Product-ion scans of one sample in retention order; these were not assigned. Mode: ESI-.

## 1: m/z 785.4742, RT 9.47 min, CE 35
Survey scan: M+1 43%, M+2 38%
mz,intensity
410.2212,100
374.2441,31
253.2174,21
387.3410,9
472.3209,9
506.3020,9
321.9601,9
98.0257,8
400.7455,8
56.9849,8
61.9186,7
50.8985,7

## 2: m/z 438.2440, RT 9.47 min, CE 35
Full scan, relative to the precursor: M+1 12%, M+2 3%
mz,intensity
61.9881,100

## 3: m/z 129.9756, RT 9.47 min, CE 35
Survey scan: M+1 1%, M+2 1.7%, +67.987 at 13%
mz,intensity
61.9881,100

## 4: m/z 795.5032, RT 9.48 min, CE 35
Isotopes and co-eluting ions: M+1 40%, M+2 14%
mz,intensity
374.2445,100

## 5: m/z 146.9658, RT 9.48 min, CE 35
mz,intensity
61.9881,100

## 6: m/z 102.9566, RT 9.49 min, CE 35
mz,intensity
94.1498,100
66.1613,92
99.2538,90
64.1160,88
51.4327,87
53.4607,83
75.6836,82
74.5441,79

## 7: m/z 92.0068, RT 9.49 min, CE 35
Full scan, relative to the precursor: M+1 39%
mz,intensity
64.9251,100
84.2746,95
52.5219,95
50.7525,92
53.1329,86
61.4488,86
67.5332,78

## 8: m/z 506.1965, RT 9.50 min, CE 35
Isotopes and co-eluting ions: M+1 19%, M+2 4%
mz,intensity
100.9333,100
130.9438,61
61.9880,5
101.9332,3
341.9857,3

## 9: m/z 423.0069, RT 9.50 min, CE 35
mz,intensity
376.2509,100
278.9860,17
377.2536,17
375.2480,13
298.9925,13
374.2450,11
318.9981,9
292.9835,5
242.9867,3
61.9879,3

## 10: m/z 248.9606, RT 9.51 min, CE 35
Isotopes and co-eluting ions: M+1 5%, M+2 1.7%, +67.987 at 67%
mz,intensity
112.9853,100
136.9094,4
92.9195,3

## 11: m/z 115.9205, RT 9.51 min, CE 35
mz,intensity
99.9255,100
115.9203,64
107.1386,9
51.9620,8

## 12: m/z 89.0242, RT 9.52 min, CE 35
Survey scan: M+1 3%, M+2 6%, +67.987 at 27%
mz,intensity
89.0243,100
77.7361,21
53.2403,20
64.5776,20
85.8927,20
82.9609,19
82.8398,18

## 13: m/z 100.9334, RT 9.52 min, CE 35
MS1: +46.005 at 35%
mz,intensity
87.5538,100
75.7205,90
58.8477,90
72.8647,81

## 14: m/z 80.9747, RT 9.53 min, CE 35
mz,intensity
64.0512,100
57.4116,100
55.1320,97
58.3484,95

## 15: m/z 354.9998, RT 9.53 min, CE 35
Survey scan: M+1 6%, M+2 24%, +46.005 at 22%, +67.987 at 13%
mz,intensity
309.1709,100
266.9865,91
152.0840,77
209.1547,75
228.9889,61
294.9809,57
314.9871,50
210.9985,37
251.0110,37
216.9888,35
190.9919,33
231.0051,30
204.9894,25
154.9925,23
151.0396,23
178.9925,21
254.9880,18
69.9896,18
71.9628,15
242.1724,15
152.9700,15
287.1073,14
241.7582,14
56.9140,14

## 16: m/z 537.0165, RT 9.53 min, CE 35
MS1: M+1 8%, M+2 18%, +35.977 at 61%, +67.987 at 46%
mz,intensity
352.9827,100
372.9888,77
392.9959,55
413.0019,30
61.9881,29
129.9753,28
112.9852,16
302.9863,15
366.9803,14
433.0070,13
322.9922,12
350.9866,11
340.9827,9
436.9836,8
216.9886,8
330.9815,8
266.9857,7
232.9846,7
204.9881,7
373.9921,6
343.0016,6
391.4008,6
88.0226,6
228.9898,6
89.0134,6
328.9843,5
133.1519,5
117.0762,5

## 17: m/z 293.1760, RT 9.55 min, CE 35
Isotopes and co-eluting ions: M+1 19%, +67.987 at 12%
mz,intensity
221.1545,100
236.1052,59
220.1467,48
205.1231,7
192.1152,6
177.0918,5
71.0136,5
293.1767,4

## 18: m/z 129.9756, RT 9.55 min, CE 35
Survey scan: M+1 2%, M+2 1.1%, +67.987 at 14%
mz,intensity
61.9881,100

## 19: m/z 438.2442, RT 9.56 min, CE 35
mz,intensity
61.9880,100
266.9861,23
338.9873,20
378.9779,17
290.9862,17
318.9806,17
354.9787,16
304.9834,15
216.9889,14
332.9777,13
254.9845,11
112.9851,10
68.9953,9
101.9405,9
240.9893,8
234.9119,8
129.9651,8
97.9486,8
60.9027,8
209.8812,8
89.0238,8
145.9308,7
211.1919,7
264.2346,7
118.1114,7
188.7835,7
165.0310,7

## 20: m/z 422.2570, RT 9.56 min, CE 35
mz,intensity
278.9864,100
298.9925,90
376.2492,54
318.9986,31
248.9953,28
320.0577,28
292.9825,23
61.9879,23
266.9860,19
276.9903,16
342.9810,16
362.9877,16
316.9839,15
375.2472,14
296.9971,14
112.9852,14
116.9951,12
186.0528,12
331.9792,12
402.9803,12
291.6777,11
72.9509,10
65.8982,10
92.9952,10

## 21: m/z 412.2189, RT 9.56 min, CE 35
mz,intensity
61.9881,100
266.9856,24
352.9818,14
240.9887,14
392.9751,14
385.8959,12
141.0808,12
139.9878,12
192.9889,12
220.9833,12
146.9868,11
142.1774,11
88.0517,10
163.9286,10
330.1440,10

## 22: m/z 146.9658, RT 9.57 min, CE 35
mz,intensity
61.9881,100

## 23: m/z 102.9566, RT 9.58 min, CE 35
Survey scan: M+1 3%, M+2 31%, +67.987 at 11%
mz,intensity
52.8265,100
66.7794,95
97.6054,92
95.5170,87
90.1449,87
80.1286,80

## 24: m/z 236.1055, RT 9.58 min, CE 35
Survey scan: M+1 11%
mz,intensity
101.9404,100
236.1048,64
145.9302,49
177.0916,49
102.9483,33
110.1383,28

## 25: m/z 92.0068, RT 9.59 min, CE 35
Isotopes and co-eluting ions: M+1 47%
mz,intensity
80.3625,100
83.7375,99
51.9340,97
79.9408,89
57.4950,87
53.6142,82

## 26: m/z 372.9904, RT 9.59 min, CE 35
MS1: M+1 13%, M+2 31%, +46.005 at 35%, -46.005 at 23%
mz,intensity
266.9861,100
228.9892,83
332.9775,80
248.9954,67
269.0016,52
216.9887,40
304.9825,31
352.9840,30
192.9890,22
242.9866,21
286.9916,20
312.9912,20
289.0086,20
174.9556,16
282.9807,16
292.9859,16
204.9888,14
344.8425,12
303.3106,10

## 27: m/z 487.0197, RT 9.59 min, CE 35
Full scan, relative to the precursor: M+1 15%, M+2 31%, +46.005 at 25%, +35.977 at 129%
mz,intensity
322.9921,100
302.9864,78
342.9985,66
363.0051,36
316.9825,29
266.9859,27
340.9831,23
61.9879,21
290.9862,16
112.9854,16
338.9880,15
318.9806,13
278.9860,12
386.9874,11
216.9893,10
336.9886,10
354.9781,10
252.9897,10
280.9844,9
242.9863,9
382.9752,9
146.9652,9
150.0009,9
320.9961,9
272.9950,9
150.0075,8
309.9862,8
383.0110,8

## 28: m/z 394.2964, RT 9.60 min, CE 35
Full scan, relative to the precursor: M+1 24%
mz,intensity
146.9383,100
102.9484,71
190.9280,65
326.1874,34
354.9802,25
61.9880,21
314.9876,14
240.9893,14
228.9899,13
170.9875,11
334.9736,11
180.9889,11
256.9834,11
204.1779,10
199.0675,10
155.8324,9
173.1534,8

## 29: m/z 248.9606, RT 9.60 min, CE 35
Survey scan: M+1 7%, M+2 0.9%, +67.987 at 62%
mz,intensity
112.9853,100
136.9093,4
92.9196,4

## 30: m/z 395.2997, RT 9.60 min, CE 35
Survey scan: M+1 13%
mz,intensity
146.9384,100
102.9484,72
190.9281,72
191.9458,53
61.9879,41
311.1685,28
327.1808,15
325.8021,14
178.8653,12
376.1875,12
174.9547,11
130.9917,11
331.2277,11
79.0507,10
68.9954,9

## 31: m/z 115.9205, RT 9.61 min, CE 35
mz,intensity
99.9254,100
115.9205,66
54.0187,11
52.9768,10

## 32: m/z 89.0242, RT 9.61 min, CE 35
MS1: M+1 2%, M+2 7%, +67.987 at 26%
mz,intensity
89.0242,100
52.8633,17
55.0885,16
58.3450,15

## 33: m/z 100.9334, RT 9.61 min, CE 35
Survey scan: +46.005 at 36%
mz,intensity
57.9194,100
55.4401,94
78.9100,90
78.4568,90
88.9561,90

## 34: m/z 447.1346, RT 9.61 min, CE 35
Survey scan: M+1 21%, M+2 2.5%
mz,intensity
447.1339,100
78.9587,11
149.0005,9
174.9559,4
311.1684,4
179.0110,1
146.9606,1
61.9878,1
431.1032,1
242.9432,1
158.9247,1
96.9691,1
417.1217,1
112.9850,1
320.9962,1
205.1591,1

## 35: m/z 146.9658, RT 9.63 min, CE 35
mz,intensity
61.9881,100

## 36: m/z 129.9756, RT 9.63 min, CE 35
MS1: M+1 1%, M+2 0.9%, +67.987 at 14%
mz,intensity
61.9881,100

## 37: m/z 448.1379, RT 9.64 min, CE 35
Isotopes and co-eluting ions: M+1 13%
mz,intensity
448.1377,100
78.9587,17
61.9879,10
149.0004,8
312.1723,6
388.9814,5
305.0020,5
284.9952,5
408.9902,4
311.1690,4
228.9890,4
174.9556,3
266.9864,3
302.9863,3
332.1367,3
178.1605,3
278.9861,3
194.8688,3
172.9647,3
275.8833,2

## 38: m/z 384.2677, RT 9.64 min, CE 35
mz,intensity
112.9853,100
180.9727,9
136.9094,6
248.9603,5
180.8989,4
281.0007,3
278.9863,3
344.9767,3

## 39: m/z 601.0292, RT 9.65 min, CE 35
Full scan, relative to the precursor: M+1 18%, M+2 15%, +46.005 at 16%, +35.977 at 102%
mz,intensity
376.9828,100
396.9888,78
416.9962,73
437.0020,44
61.9881,37
457.0070,31
390.9796,28
326.9852,22
340.9827,17
477.0149,17
476.9799,12
96.9594,11
374.9863,11
456.9721,10
346.9937,10
290.9861,10
366.9985,10
364.9835,10
414.9788,9
392.2132,8
420.1571,8
303.2724,8
454.9139,8
87.1021,8
330.2593,8
188.2418,8
311.1679,8
297.1207,7

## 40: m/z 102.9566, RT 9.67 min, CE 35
mz,intensity
97.1815,100
74.2780,95
56.0783,83
101.2181,78
50.1293,77
93.5936,75

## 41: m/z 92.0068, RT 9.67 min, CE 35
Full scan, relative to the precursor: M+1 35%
mz,intensity
81.7436,100
79.2865,96
50.7653,96
72.7557,95
50.7761,91
64.6621,90
87.8266,88
74.3197,86
60.5547,86
65.5587,85
61.7544,84
54.3311,81
78.1408,79

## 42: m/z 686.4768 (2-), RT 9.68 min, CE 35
mz,intensity
253.2170,100
686.4764,29
502.9726,5
450.2635,3

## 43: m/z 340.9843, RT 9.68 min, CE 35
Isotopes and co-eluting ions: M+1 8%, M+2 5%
mz,intensity
254.9862,100
216.9890,92
183.0117,87
320.9775,64
92.9952,41
236.9954,39
154.9924,37
204.9892,29
61.9879,23
185.0072,21
184.0149,19
81.0587,18
192.9881,17
77.1073,16
257.0031,15
99.8832,14
59.0589,14
59.9655,13

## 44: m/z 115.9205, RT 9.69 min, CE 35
mz,intensity
99.9255,100
115.9204,79
62.2507,10
62.6508,10
80.1254,10
94.8105,9
64.2729,9
68.2471,9
95.5139,9
58.1829,9

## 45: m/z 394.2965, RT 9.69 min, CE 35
mz,intensity
146.9382,100
190.9283,91
102.9484,77
326.1872,67
61.9880,30
354.9795,27
112.9853,25
121.9436,24
306.9824,16
80.1102,14
170.7969,12
130.9920,12
65.0328,12
285.2340,12
121.1190,12
222.9993,11
153.1234,11
59.0134,11
94.0617,10
79.0566,10

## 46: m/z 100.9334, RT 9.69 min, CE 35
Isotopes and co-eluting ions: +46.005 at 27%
mz,intensity
50.9770,100
81.5446,99
64.5663,91
85.3552,90
71.0401,85
56.1358,85
67.4790,83

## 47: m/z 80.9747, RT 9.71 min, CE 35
mz,intensity
53.3280,100
61.0229,94
77.8376,90
71.9229,88
51.5619,88

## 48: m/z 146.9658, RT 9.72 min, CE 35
mz,intensity
61.9881,100

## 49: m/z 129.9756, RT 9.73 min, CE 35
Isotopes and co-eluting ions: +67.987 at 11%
mz,intensity
61.9881,100

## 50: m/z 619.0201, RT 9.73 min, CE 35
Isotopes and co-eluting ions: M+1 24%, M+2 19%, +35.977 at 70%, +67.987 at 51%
mz,intensity
414.9793,100
454.9918,61
434.9854,60
474.9980,46
61.9878,25
364.9833,18
495.0045,18
384.9886,13
428.9773,12
112.9851,11
392.9777,10
345.9848,10
255.2321,9
266.9868,9
617.2338,8
366.9812,8
488.5603,7
350.9839,7
515.0170,7
121.1479,7
194.1846,7
172.9456,7

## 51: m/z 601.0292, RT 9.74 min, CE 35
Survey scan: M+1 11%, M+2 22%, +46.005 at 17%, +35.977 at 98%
mz,intensity
376.9827,100
396.9890,86
437.0018,61
61.9880,58
416.9941,50
457.0078,40
390.9803,27
326.9854,22
340.9836,18
456.9724,16
364.9835,14
488.0775,12
414.9788,12
311.1667,12
500.9985,12
400.9823,11
252.9920,11
412.9833,11
477.0121,11
394.9906,10
497.7076,10
508.1113,10
269.1993,10
254.9854,10
82.1162,9
241.7903,9

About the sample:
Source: Vibrio cholerae
MS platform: Thermo Fusion Orbitrap
Material: bacterial cells
Strain: N16961 background
Method: rp neg
Sample: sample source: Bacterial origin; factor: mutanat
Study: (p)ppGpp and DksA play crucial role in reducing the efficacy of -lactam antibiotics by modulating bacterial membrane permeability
